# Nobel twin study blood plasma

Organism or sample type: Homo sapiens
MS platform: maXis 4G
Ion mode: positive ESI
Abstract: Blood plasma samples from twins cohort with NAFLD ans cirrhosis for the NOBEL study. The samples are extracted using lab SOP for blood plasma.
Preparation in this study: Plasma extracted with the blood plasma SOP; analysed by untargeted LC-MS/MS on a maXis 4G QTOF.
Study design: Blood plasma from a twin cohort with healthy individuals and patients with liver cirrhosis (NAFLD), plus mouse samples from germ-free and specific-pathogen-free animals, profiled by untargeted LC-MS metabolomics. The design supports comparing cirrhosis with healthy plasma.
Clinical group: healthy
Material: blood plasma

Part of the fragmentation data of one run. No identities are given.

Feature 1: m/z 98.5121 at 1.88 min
strong (>30%): 87.0045 96.0118
medium (5-30%): 78.0009

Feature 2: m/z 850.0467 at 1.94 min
strong (>30%): 808.0008
medium (5-30%): 164.9592 243.9489 247.9382 248.9139 320.9212 563.9731 608.8853 675.9655 676.0143 677.0071 691.2095 808.9987 850.0459

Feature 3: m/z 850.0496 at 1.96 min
strong (>30%): 808.0028
medium (5-30%): 182.9941 217.9678 227.9253 251.9257 317.9362 341.7840 469.0475 469.9643 565.9639 709.4424 808.9981 809.9841 850.0425

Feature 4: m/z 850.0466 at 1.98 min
strong (>30%): 808.0043
medium (5-30%): 125.9932 173.9912 175.9873 245.9373 451.9549 655.9730 675.9747 809.0063 850.0398
weak (<5%): 299.9146 592.9175 728.7452 732.8704

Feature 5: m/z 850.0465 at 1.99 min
strong (>30%): 808.0000
medium (5-30%): 227.9246 675.9800 809.0057 850.0494
weak (<5%): 153.0722 228.9118 228.9772 271.9389 279.9283 319.9319 328.9630 650.3975 810.0147

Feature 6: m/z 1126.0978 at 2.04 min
strong (>30%): 188.0716 205.0984 922.0145
medium (5-30%): 118.0655 132.0795 144.0785 146.0617 171.0650 187.9243 189.0759 206.1020 209.0795 921.9481 943.9829

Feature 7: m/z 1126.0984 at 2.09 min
strong (>30%): 188.0695
medium (5-30%): 132.0808 146.0611 205.0953 209.0829 260.9673 471.3862 692.2623 789.9720 873.3817 922.0119 923.0064 944.0031 1008.1166

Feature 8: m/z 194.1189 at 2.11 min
strong (>30%): 194.1196
medium (5-30%): 84.9579 87.0415 88.0841 107.0488 124.0635 135.0485 135.0963 140.0459 154.9664 163.0377 164.9837 168.9621 172.9858

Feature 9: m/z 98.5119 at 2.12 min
strong (>30%): 87.0037
medium (5-30%): 77.9974 86.0076 88.0017 96.0104

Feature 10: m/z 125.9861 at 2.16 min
strong (>30%): 84.9604
medium (5-30%): 83.0875 84.9372 108.0559 117.9347
weak (<5%): 98.9859

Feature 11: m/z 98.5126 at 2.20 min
strong (>30%): 87.0054 96.0093
medium (5-30%): 76.0175 77.9991 80.9933 88.0038 88.0228 97.0001

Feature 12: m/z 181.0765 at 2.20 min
strong (>30%): 181.0749
medium (5-30%): 84.9603 90.9472 97.9681 109.0671 113.9639 121.0693 124.0519 141.9603 159.9708
weak (<5%): 95.9748 123.0437 123.0813 163.0157

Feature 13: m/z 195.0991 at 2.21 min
strong (>30%): 95.0864 121.0284 125.0555 135.0428 156.9865
medium (5-30%): 105.0686 116.9925 138.0685 147.9397 148.9706 151.1223 159.0230 160.0151 172.9789

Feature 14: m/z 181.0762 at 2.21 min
strong (>30%): 124.0511 181.0752
medium (5-30%): 97.9699 113.9854 123.0423 130.9638 131.9739 137.9589 141.9597 142.0620 157.9746 159.9684 166.0512 177.9787

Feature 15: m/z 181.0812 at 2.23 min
strong (>30%): 141.9615 159.9703 181.0797
medium (5-30%): 80.9434 97.9695 112.9561 123.0398 131.9732 133.1253 139.9561 143.9751 148.9723 154.9774 161.0273

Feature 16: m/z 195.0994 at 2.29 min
strong (>30%): 195.0963
medium (5-30%): 83.9299 84.9585 108.9595 135.0015 135.0457 136.9540 137.0944 138.0666 151.9407 152.9296 156.8912 169.9479 172.9892

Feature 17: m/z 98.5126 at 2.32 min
strong (>30%): 87.0042
medium (5-30%): 78.0000 82.9964 85.0234 96.0115
weak (<5%): 88.0262

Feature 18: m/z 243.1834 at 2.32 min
strong (>30%): 102.0898 123.1149 141.9596 243.1831
medium (5-30%): 81.0708 84.0823 103.0954 127.1102 159.9704 185.9948 192.9965 202.1136 207.0602 229.0756

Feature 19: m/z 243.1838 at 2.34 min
strong (>30%): 243.1838
medium (5-30%): 102.0917 123.1162 128.9918 140.1461 141.9587 145.0499 159.9694 165.0075 173.0101 186.9924 212.0950 219.0178 219.0594

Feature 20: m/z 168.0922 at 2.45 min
strong (>30%): 84.9600 121.0515 168.0897
medium (5-30%): 81.0364 107.0872 112.0470 115.0441 123.0847 125.9859 129.0202 143.9983 149.0150 150.1206 152.0809

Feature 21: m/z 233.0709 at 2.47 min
strong (>30%): 205.0742 233.0718
medium (5-30%): 81.8714 84.9608 85.0610 115.0758 126.9718 129.0218 162.0050 165.0403 187.0627 188.0574 206.0761 223.0909

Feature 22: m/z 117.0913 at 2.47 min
strong (>30%): 76.9328 88.9336 89.0794 94.0276 98.0125 99.9487 115.0473 117.0933

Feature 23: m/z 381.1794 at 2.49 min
strong (>30%): 205.0741 233.0694 251.0817
medium (5-30%): 129.0235 147.0350 165.0591 171.1001 215.0547 223.0857 251.0346 252.0816 327.0422 335.1682 351.0069

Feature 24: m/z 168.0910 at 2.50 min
strong (>30%): 168.0908
medium (5-30%): 84.9602 112.0471 121.0526
weak (<5%): 103.0442 109.0633 125.9868 132.0607 139.0731 143.9965 147.0322 148.0740 150.1193 165.0068

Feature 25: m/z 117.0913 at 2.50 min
strong (>30%): 105.0345

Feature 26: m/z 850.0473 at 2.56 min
strong (>30%): 808.0034
medium (5-30%): 153.0131 171.1004 227.9251 238.9585 246.9339 279.0840 299.9279 424.8770 580.8513 675.9775 809.0009 810.0195 850.0538

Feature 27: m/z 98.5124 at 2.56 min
strong (>30%): 87.0047 96.0108
medium (5-30%): 77.9979

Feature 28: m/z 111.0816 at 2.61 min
strong (>30%): 87.0047 96.0106
medium (5-30%): 77.9993 82.9949 83.0459 88.0236 97.0099 97.0281 98.0068 99.0118 106.0361 107.0089 108.0365 111.0807

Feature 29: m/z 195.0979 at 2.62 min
strong (>30%): 116.9666 133.1039 135.0433 138.0659 139.0661 152.9334 163.0311 177.0037
medium (5-30%): 171.9632 172.0279

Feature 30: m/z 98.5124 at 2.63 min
strong (>30%): 78.0004 87.0034
medium (5-30%): 94.0291 96.0099

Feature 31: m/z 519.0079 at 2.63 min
strong (>30%): 498.4878 507.4967
medium (5-30%): 125.1357 175.9890 184.0100 298.9203 305.0534 339.2254 362.8335 431.0000 448.7822 451.0430 470.1270 507.4208

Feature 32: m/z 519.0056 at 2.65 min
strong (>30%): 498.5095 507.4971 516.5158
medium (5-30%): 159.0209 316.9806 395.9751 434.7625 458.8329 459.1426 474.9608 489.4975 496.2238 501.4873 507.9934

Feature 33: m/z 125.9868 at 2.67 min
strong (>30%): 84.9606 102.9697
medium (5-30%): 85.9660 89.9407 91.0133 92.0191 99.0007 99.0801 99.9504 101.0330 105.0411 108.9142 116.9666

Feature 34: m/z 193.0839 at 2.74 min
strong (>30%): 150.0909 181.0800 193.0828
medium (5-30%): 99.0033 105.0919 133.0669 134.0586 135.0454 135.0693 150.0017 150.0319 168.9979 170.9416 183.0197

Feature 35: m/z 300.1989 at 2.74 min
strong (>30%): 143.0930 193.1391 300.1982
medium (5-30%): 115.0368 123.1167 126.9968 145.0467 202.1132 216.1243 225.1036 227.1416 237.1081 245.1522 250.1626

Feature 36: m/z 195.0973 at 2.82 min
strong (>30%): 138.0681 195.0955
medium (5-30%): 89.0630 121.0282 128.9877 130.9666 132.0211 132.0437 135.0410 153.0601 169.9873 172.9859 174.9741 193.0412

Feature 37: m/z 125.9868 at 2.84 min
strong (>30%): 84.9605
medium (5-30%): 102.9712 116.9261 120.9575

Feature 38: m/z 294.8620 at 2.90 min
strong (>30%): 202.1081 216.1241
medium (5-30%): 84.0813 115.0455 123.1181 127.0823 144.0999 145.0503 171.1188 173.1263 214.9953 223.8168 250.1550 261.8304

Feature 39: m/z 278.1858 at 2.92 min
strong (>30%): 171.1278 204.0419 216.1235 278.1873
medium (5-30%): 81.0691 123.1172 144.9944 149.0284 159.0650 169.0107 196.9777 202.1106 233.0756 249.2788

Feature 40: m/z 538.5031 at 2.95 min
strong (>30%): 498.4941 507.4985
medium (5-30%): 202.0285 246.9166 248.2002 276.9065 280.0405 301.2380 321.9279 451.5111 498.7047 507.9972 508.5140 533.7735

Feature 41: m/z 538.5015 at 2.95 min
strong (>30%): 498.4925 507.4995
medium (5-30%): 211.0648 283.9614 316.8852 321.9392 460.1617 479.5270 498.2382 504.4790 510.5198 516.5067 520.1469 528.5477

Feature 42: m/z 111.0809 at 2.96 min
strong (>30%): 87.0045
medium (5-30%): 77.9999 79.0168 88.0045 88.0225 96.0131 97.0333 98.0217 99.0145 101.0341 105.0119 111.0782

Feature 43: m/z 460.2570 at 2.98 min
strong (>30%): 460.2541
medium (5-30%): 123.1170 155.0441 177.1071 182.9443 216.1221 249.1037 300.1631 331.2023 339.0521 357.9716 381.9580 402.9326 452.8406

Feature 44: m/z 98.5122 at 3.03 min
strong (>30%): 87.0044 96.0099
medium (5-30%): 76.0173 77.9957 78.9883 79.0192 88.9518

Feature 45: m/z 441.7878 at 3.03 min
strong (>30%): 441.7870
medium (5-30%): 102.0913 216.0948 216.1326 234.1813 247.0981 262.9054 267.1245 273.1588 318.9455 331.2145 347.1468 383.0114 439.1307

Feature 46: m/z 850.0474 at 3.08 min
strong (>30%): 808.0010
medium (5-30%): 164.9593 245.9406 248.9265 304.9403 319.9411 451.9566 529.8187 675.9893 676.9727 809.0067 810.0394 850.0584
weak (<5%): 378.0497

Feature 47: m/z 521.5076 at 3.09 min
strong (>30%): 507.4954
medium (5-30%): 111.9745 132.8912 175.9874 221.9860 245.9697 292.9747 321.9702 323.9202 348.9888 378.8740 381.9770 444.4927 498.6936

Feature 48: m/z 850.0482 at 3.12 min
strong (>30%): 807.9989
medium (5-30%): 164.9640 227.9273 237.9678 246.9246 248.9153 262.9764 295.9339 319.9436 583.9821 675.9745 808.9988 810.0357 850.0389

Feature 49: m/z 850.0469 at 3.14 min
strong (>30%): 808.0005
medium (5-30%): 147.0659 165.9408 167.9380 245.9354 318.9258 319.9379 447.7782 634.3063 675.4623 675.9820 676.9742 809.0018 850.0477

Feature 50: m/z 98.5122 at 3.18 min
strong (>30%): 87.0047 96.0096
medium (5-30%): 78.0010 88.0246 90.9457 92.0021 97.0066

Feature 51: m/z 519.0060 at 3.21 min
strong (>30%): 498.4942 507.5009
medium (5-30%): 133.0876 164.0340 185.9476 201.1250 205.9720 228.9464 282.9445 295.1891 318.9424 323.0172 442.2256 451.9854

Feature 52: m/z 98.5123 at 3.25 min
strong (>30%): 87.0040
medium (5-30%): 78.9962 96.0076
weak (<5%): 77.9977

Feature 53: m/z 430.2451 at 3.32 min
strong (>30%): 216.1217 430.2510
medium (5-30%): 99.0476 115.0387 123.1158 124.1257 159.0723 174.0209 187.0336 340.1342 342.0024 367.0599 370.9878 397.1804

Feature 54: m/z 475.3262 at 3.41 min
strong (>30%): 475.3252
medium (5-30%): 95.0864 407.4845
weak (<5%): 155.1076 175.0372 180.9841 192.0770 204.0673 257.0378 405.3502 416.4900 437.2720 448.9725 457.3352

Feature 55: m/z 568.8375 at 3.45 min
strong (>30%): 230.1157
medium (5-30%): 116.0654 133.0444 169.1772 177.1046 199.1420 205.0758 207.0236 243.1481 262.8637 265.1375 329.1878 329.9089 468.2496

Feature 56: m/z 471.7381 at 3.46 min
strong (>30%): 86.0971 132.0999
medium (5-30%): 87.0992 110.0711 159.0894 169.0741 170.0782 245.1857 296.1558 297.1513 324.1482 326.1586 349.6530 397.1803

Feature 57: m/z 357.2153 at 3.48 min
strong (>30%): 216.1236 250.1557 357.2156
medium (5-30%): 80.9522 115.0443 115.0679 123.1173 140.1408 143.0971 159.0628 202.1086 251.1647
weak (<5%): 250.1189 311.2048

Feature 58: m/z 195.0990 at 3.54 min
strong (>30%): 135.0444 195.1005
medium (5-30%): 82.0756 83.0190 84.9592 95.0877 107.0508 113.9627 115.9985 131.9944 139.0773 160.9880

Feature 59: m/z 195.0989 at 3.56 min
strong (>30%): 83.9303 102.1156 135.0452 136.0510 138.0642 144.9553 156.0622 180.1125 185.0865 188.9529 195.0989
medium (5-30%): 107.0408 163.0098 176.8922

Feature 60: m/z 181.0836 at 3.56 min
strong (>30%): 97.9692 131.9759 159.9700 181.0813
medium (5-30%): 95.9737 113.9675 115.0011 117.0228 123.0819 132.0299 133.9576 157.9349 163.1243 165.1284

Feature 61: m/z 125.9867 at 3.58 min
strong (>30%): 84.9610
medium (5-30%): 81.0680 83.0899 97.9878 102.9718 105.0330 111.0396 115.0276 115.9954

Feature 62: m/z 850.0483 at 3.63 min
strong (>30%): 808.0022
medium (5-30%): 227.9267 245.9381 246.9189 292.8204 319.9344 465.0103 523.9493 675.9765 719.1613 724.0042 808.9998 810.0038 850.0425

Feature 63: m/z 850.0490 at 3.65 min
strong (>30%): 807.9979
medium (5-30%): 164.9587 165.9442 227.9270 285.9095 339.9921 414.9487 592.9745 675.9783 807.9125 808.9897 850.0545
weak (<5%): 215.9749 471.9808

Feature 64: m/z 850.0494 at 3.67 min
strong (>30%): 808.0048
medium (5-30%): 83.0224 212.9156 247.9326 297.9972 675.9890 676.9784 808.9609 809.0138 850.0475
weak (<5%): 339.1444 348.9695 439.9937 639.0227

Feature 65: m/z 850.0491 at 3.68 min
strong (>30%): 807.9979
medium (5-30%): 83.0211 143.0424 225.9324 279.9229 299.9403 324.0116 411.9404 430.8520 523.9607 541.9622 543.9561 808.9939 850.0502

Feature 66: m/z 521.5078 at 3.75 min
strong (>30%): 498.4857 507.5004
medium (5-30%): 118.8632 181.0135 206.9722 239.0572 290.0772 394.0273 432.9237 438.0583 441.8812 451.5048 461.0304 489.4930

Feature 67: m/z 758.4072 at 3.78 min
strong (>30%): 199.1095 229.1152 344.1866 758.4156
medium (5-30%): 150.0455 217.1347 227.1011 244.0510 411.0357 425.4834 580.3813 588.3013 589.3126 618.7605

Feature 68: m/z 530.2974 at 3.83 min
strong (>30%): 155.0847 229.1525 530.2976
medium (5-30%): 184.9708 230.1601 231.1582 241.0374 263.1348 270.9205 436.9799 498.4948 510.4947 519.5114 528.1722

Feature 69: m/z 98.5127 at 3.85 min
strong (>30%): 87.0047 96.0104
medium (5-30%): 77.9993 79.0003 82.9978 85.0194

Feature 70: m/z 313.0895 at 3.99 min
strong (>30%): 313.0911
medium (5-30%): 125.1312 145.0549 149.0233 151.0639 174.9735 184.1353 212.9973 216.1330 256.8309 262.0453 286.0653 291.8893 295.1034

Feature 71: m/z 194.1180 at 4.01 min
strong (>30%): 135.0442 194.1192
medium (5-30%): 99.0039 108.9573 112.0723 134.9769 135.0091 138.0708 149.9768 150.9334 163.9889 166.9458 175.9217 177.1242

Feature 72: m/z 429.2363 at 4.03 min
strong (>30%): 429.2383
medium (5-30%): 133.0875 159.0643 184.1322 202.1129 214.1085 216.1267 228.1273 250.1561 252.0735 322.1777 339.2051 346.1590 349.2367

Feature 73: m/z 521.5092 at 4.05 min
strong (>30%): 507.5035
medium (5-30%): 198.9978 199.0294 201.0191 414.9789 416.0593 429.9786 435.9371 451.4940 498.4860 498.9783 507.9977 514.5466 519.2242

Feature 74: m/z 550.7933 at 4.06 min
strong (>30%): 115.9600 498.4938 507.4908 526.9911
medium (5-30%): 133.9717 212.9179 230.1138 344.1483 432.8429 470.9903 498.9940 516.4769 519.4982 528.0049

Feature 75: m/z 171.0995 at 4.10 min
strong (>30%): 171.0980
medium (5-30%): 84.9582 98.9480 109.0942 113.0327 125.0947 128.9849 130.9664 131.9268 138.9849 143.1234 146.9893 150.0263 155.1039

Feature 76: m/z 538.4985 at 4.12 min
strong (>30%): 95.0089 498.4910 507.4991
medium (5-30%): 186.9925 246.0205 300.8563 395.8765 398.9255 427.0285 451.4887 477.4967 480.4932 516.5156 518.5234

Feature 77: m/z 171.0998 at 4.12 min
strong (>30%): 171.1005
medium (5-30%): 75.0258 84.9607 90.9050 100.9912 107.0017 128.0533 135.1177 148.0615 157.0090 157.0764 165.0058 167.0390 167.9518

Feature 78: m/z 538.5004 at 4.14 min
strong (>30%): 498.4976 507.5012
medium (5-30%): 155.0007 248.9192 251.0552 355.1238 393.9208 404.4891 424.9127 451.5038 510.0114 516.5047 519.0032 530.9245

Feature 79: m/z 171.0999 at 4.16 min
strong (>30%): 171.0995
medium (5-30%): 84.9613 91.0543 98.9775 110.0709 128.9855 131.9306 132.0506 142.0076 143.1055 147.9445 147.9934 148.0646 149.9435

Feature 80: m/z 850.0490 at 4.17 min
strong (>30%): 807.9977
medium (5-30%): 149.9453 164.9578 212.9127 256.9690 268.9284 299.9260 471.9490 523.9546 561.9760 655.9733 675.9809 809.0101 850.0513

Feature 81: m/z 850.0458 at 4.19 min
strong (>30%): 808.0026
medium (5-30%): 247.9389 248.9180 280.0073 299.9295 319.9325 471.9683 516.9526 523.9701 607.4388 655.9584 808.9971 809.0524 809.9991

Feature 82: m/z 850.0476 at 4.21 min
strong (>30%): 807.9999
medium (5-30%): 245.9426 292.9242 296.8958 340.2054 409.0007 563.9558 592.0009 655.9717 675.9927 807.9225 809.0165 809.9971 850.0426

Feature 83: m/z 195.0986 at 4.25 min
strong (>30%): 89.0614 135.0438 138.0641
medium (5-30%): 116.0030 123.0805 130.9695 134.9649 140.9524 143.0420 149.0112 156.0244 159.0187 177.0111 183.9196

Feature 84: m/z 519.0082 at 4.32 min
strong (>30%): 498.4901 507.5095 508.0042
medium (5-30%): 111.0692 158.1201 268.9904 288.9178 299.8908 350.9883 447.2801 451.4925 461.1954 468.8355 481.1588

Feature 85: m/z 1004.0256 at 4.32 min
strong (>30%): 943.9924 944.9912
medium (5-30%): 224.8158 247.9449 368.9451 506.8224 604.5847 631.6776 651.7682 667.3906 672.8876 711.1283 770.2062 816.8173

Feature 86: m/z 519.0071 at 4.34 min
strong (>30%): 498.4969 507.4929 516.5054
medium (5-30%): 139.0343 139.0790 164.0704 277.2444 296.6777 385.0695 458.4357 473.1596 508.0010 509.6766 510.4959

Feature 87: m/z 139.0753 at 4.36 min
strong (>30%): 139.0769
medium (5-30%): 79.0208 97.0640 97.9930 121.0225 136.9542

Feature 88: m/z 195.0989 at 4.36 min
strong (>30%): 98.9872 109.1015 124.9859 135.0432 139.0090 149.0122 163.0384 165.0073 170.9875 177.0197 182.1170 195.0975
medium (5-30%): 109.0399 191.0026

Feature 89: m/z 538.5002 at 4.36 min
strong (>30%): 498.4859 507.4992
medium (5-30%): 91.0545 171.1098 184.9509 195.0123 216.9485 230.9258 235.9723 368.9605 386.8824 498.9936 504.5764 519.5100

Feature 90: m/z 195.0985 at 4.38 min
strong (>30%): 135.0440
medium (5-30%): 89.0584 98.9880 99.0529 113.0592 137.0951 138.0670 144.0618 158.9315 159.0208 160.1413 172.9809 175.0020 175.0284

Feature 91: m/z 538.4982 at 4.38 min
strong (>30%): 498.4978 507.4935
medium (5-30%): 89.0609 229.9602 266.9331 277.8772 295.1402 339.1110 382.8290 435.9839 456.9150 499.5110 520.7753 525.5831
